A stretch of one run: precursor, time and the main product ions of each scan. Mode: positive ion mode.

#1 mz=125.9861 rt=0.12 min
mz,intensity
84.9595,999
80.0491,146
96.9620,130
68.9417,67
108.0432,58

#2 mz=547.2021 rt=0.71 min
mz,intensity
547.1986,999
385.1457,116
288.0936,77
218.9347,72
140.0694,60
150.1280,35
354.7307,30
450.2284,24
544.3640,15
369.3796,14
218.9794,7

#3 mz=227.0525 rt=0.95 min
mz,intensity
139.0398,999
227.0545,973
155.1249,493
144.9915,193
139.0972,57
139.1104,51

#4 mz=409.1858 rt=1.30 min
mz,intensity
409.1828,999
186.2217,266
247.0584,135
185.0417,32
234.9941,31
233.0912,30
365.1225,24
376.0784,19
407.0004,18
271.0845,16
331.0460,11

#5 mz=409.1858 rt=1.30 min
mz,intensity
409.1824,999
186.2216,410
185.0430,134
247.0594,117
57.0684,87
247.1281,87
113.0973,84
316.0470,83
163.0398,80
271.0413,73
70.0645,55
186.0421,50
233.2211,23
169.1177,21
296.1658,19

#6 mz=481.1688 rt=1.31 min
mz,intensity
481.1673,999
153.0182,101
273.0757,99
319.0823,76
355.1687,71
125.0591,66
350.1646,64
419.1286,58
338.0754,53
301.0662,52
304.2603,49
285.0204,47
301.1045,45
195.0268,42
379.0660,37
95.0491,37
233.1108,33
271.0610,32

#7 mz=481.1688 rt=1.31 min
mz,intensity
153.0181,999
137.0598,730
81.0687,369
245.0787,335
98.9737,319
168.9781,305
167.0688,274
175.0834,239
285.0583,205
176.0104,196
345.2081,173
223.0410,131
183.0249,129
245.8367,110
434.2097,77
201.0065,70
214.0219,62
176.9360,40

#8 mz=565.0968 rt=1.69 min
mz,intensity
103.0152,999
227.0160,324
163.0390,218
147.0046,131
125.0222,121
177.0530,118
145.0287,84
199.0370,65
71.0854,62
209.0049,62

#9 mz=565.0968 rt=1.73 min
mz,intensity
565.0933,999
389.0473,744
403.0617,725
217.0470,709
147.0043,626
103.0153,618
227.0159,541
209.0057,382
111.1163,272
148.0446,190
128.1083,177
177.0535,149
148.0097,148
467.3672,109
415.7109,102
123.0398,72
190.9927,66
563.4210,60

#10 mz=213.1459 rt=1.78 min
mz,intensity
127.0142,999
94.0720,798
71.0485,673
135.1178,570
72.9361,541
84.9583,503
96.9597,251
72.0793,165
127.0529,85
71.0839,64
71.0770,55
94.1074,50

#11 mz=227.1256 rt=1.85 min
mz,intensity
67.0544,999
82.9797,625
55.0529,590
156.9884,444
109.0994,417
95.0820,307
172.0071,241
160.9886,174
67.0762,122
67.0973,96

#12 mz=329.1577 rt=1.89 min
mz,intensity
90.9746,999
193.0472,633
283.1571,456
320.7687,452
59.0482,335
81.0686,290
84.0787,130
285.7506,120

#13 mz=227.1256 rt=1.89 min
mz,intensity
227.1254,999
165.1634,216
195.0555,164
186.9551,87

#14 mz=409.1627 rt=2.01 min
mz,intensity
409.1620,999
186.2208,188
57.0692,27
364.2451,26
215.0295,21
119.0831,15
187.0771,14
406.8602,12
188.0484,12
365.0420,12
216.0339,11
182.9603,11
365.1579,10
188.2271,9
187.2208,8

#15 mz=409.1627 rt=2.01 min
mz,intensity
121.1022,999
130.1589,780
186.2221,660
365.9179,575
187.0175,108
131.0493,105
121.1445,71
57.0668,42

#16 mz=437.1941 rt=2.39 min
mz,intensity
55.0522,999
180.1387,862
83.0506,739
437.1971,702
98.9835,457
163.1462,369
122.1060,325
176.0436,266
176.0684,79
83.0784,42

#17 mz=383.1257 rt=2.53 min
mz,intensity
153.0174,999
328.0612,742
210.0222,420
79.1097,329
149.1527,158
124.1613,139

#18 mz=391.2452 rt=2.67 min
mz,intensity
243.0632,999
192.9548,677
157.0193,309
71.0847,307
215.8919,292

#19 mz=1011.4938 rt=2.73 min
mz,intensity
517.2411,999
1011.4926,189
327.1564,154
415.1716,43

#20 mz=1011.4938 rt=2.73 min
mz,intensity
517.2407,999
327.1569,881
355.1506,259
249.0883,161
179.0827,142
111.0407,138
267.0986,125
267.1340,79
415.1720,71

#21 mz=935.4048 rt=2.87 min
mz,intensity
529.2407,999
339.1565,184
429.1508,149
935.4015,96
530.2450,69
367.1533,54
427.1721,48
529.3506,44

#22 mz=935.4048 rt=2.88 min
mz,intensity
339.1559,999
529.2393,863
123.0408,517
429.1521,499
249.0878,375
367.1501,292
267.0985,229
427.1705,147
179.0803,69
530.2478,59
368.1572,46

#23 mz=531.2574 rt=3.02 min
mz,intensity
341.1724,999
249.0880,505
125.0571,424
179.0825,284
267.0987,154
531.2567,133
157.1006,109
83.0102,104
281.1498,65
369.1677,65
239.1035,58
429.1867,46
342.1759,45

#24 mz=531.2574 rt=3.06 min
mz,intensity
341.1727,999
249.0881,531
179.0827,363
125.0573,315
369.1675,212
531.2555,207
157.1008,176
267.0985,175
281.1524,77
239.1032,55
429.1844,51
83.0105,43

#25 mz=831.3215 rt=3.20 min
mz,intensity
429.1509,999
831.3171,479
443.1669,456
399.1767,182
385.1622,156
381.1662,132
787.3265,49

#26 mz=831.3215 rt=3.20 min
mz,intensity
385.1620,999
399.1772,745
429.1514,212
443.1657,134
367.1511,129
400.1788,87
381.1673,86
295.1647,49

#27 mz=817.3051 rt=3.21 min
mz,intensity
429.1513,999
817.3033,418
385.1604,278
367.1504,123
773.3107,63
430.1526,50

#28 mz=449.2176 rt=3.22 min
mz,intensity
199.0750,999
231.0996,772
241.0826,642
217.0906,638
43.0171,610
277.1056,598
205.0841,443
389.1989,369
245.1540,350
361.8618,332
335.1520,330
287.0541,312
162.0692,241
161.0973,229
310.9134,227
241.1978,213
259.0943,187
327.1758,149

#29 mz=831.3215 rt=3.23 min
mz,intensity
429.1519,999
831.3182,644
443.1667,389
385.1620,261
399.1778,251
381.1675,204
787.3274,53
430.1537,51
367.1531,48

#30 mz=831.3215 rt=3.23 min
mz,intensity
385.1624,999
399.1780,865
429.1498,189
443.1680,145
381.1672,88
386.1662,60
367.1506,50

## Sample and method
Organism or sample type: Thapsia garganica
Preparation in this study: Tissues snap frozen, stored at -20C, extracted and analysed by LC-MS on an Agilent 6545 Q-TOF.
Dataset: Thapsia Chemical Defense
Keywords: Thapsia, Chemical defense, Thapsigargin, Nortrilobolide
